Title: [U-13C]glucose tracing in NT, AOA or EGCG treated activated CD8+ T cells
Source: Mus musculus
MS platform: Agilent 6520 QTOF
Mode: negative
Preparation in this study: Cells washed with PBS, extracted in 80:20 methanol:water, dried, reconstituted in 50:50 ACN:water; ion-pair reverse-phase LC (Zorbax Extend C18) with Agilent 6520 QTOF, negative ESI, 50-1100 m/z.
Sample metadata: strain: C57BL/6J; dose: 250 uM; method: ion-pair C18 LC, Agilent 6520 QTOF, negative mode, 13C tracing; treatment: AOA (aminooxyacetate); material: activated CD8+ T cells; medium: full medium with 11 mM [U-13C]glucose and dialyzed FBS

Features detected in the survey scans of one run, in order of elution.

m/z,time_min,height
453.919,6.30,2.3e3
183.963,6.30,1.3e3
120.013,6.31,1.5e3
695.857,6.31,2.1e3
188.000,6.31,2.0e3
1035.790,6.31,1.9e3
379.941,6.31,1.5e3
401.923,6.31,3.0e3
537.897,6.31,2.5e3
469.909,6.31,2.3e3
284.006,6.31,2.3e3
243.966,6.31,2.3e3
605.884,6.31,2.2e3
831.830,6.31,2.2e3
967.807,6.31,2.0e3
899.818,6.31,1.5e3
333.937,6.31,1.4e3
510.886,6.31,1.4e3
1103.777,6.31,1.4e3
1171.766,6.31,1.2e3
419.981,6.31,1.2e3
820.808,6.32,4.2e3
888.797,6.32,3.6e3
956.782,6.32,3.1e3
1024.771,6.32,1.8e3
311.955,6.32,1.8e3
351.992,6.32,1.3e3
611.840,6.32,1.5e3
650.843,6.32,1.3e3
769.796,6.32,1.2e3
312.885,6.32,1.2e3
216.017,6.33,4.5e3
826.773,6.33,3.3e3
894.763,6.33,2.2e3
582.852,6.33,1.9e3
619.832,6.33,1.7e3
653.821,6.33,1.6e3
244.898,6.33,1.5e3
514.866,6.33,1.3e3
687.823,6.33,1.2e3
